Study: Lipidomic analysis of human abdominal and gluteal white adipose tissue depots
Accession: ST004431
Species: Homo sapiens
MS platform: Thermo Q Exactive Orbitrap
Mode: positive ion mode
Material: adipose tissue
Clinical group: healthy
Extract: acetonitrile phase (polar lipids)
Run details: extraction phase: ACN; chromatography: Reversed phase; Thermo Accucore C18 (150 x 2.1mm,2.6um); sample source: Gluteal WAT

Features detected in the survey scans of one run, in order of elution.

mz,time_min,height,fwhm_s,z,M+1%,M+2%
359.9534,34.12,2.5e4,33,-,-,-
496.8237,34.12,2.3e4,74,-,-,-
257.1006,34.12,1.9e4,49,-,-,-
295.1537,34.12,1.8e4,63,-,-,-
273.1337,34.12,1.8e4,16,-,-,-
368.2649,34.16,2.1e4,30,-,-,-
613.5613,34.16,1.7e4,41,-,-,-
283.1549,34.16,1.7e4,35,-,-,-
527.8699,34.20,2.5e4,22,-,-,-
404.2656,34.20,2.3e4,22,-,-,-
346.2232,34.20,2.2e4,74,-,-,-
503.3786,34.20,2.0e4,30,-,-,-
337.2362,34.20,1.9e4,24,-,-,-
255.1231,34.20,1.8e4,30,-,-,-
645.0760,34.25,2.7e4,38,-,-,-
593.3792,34.25,2.4e4,19,-,-,-
391.9199,34.25,2.1e4,38,-,-,-
360.2753,34.25,2.1e4,19,-,-,-
275.2012,34.25,1.7e4,44,-,-,-
592.3740,34.25,1.6e4,24,-,-,-
318.2281,34.34,2.1e4,43,-,-,-
440.8106,34.34,2.0e4,22,-,-,-
440.3186,34.39,2.2e4,32,-,-,-
423.2761,34.39,2.1e4,24,-,-,-
360.3115,34.43,2.0e4,60,-,-,-
337.2746,34.43,1.9e4,32,-,-,-
633.8177,34.47,2.5e4,57,-,-,-
272.2310,34.47,2.5e4,103,-,-,-
312.2260,34.47,1.9e4,27,-,-,-
286.2020,34.57,2.2e4,54,-,-,-
416.2674,34.61,1.7e4,21,-,-,-
446.8285,34.65,1.8e4,16,-,-,-
372.3114,34.65,1.8e4,38,-,-,-
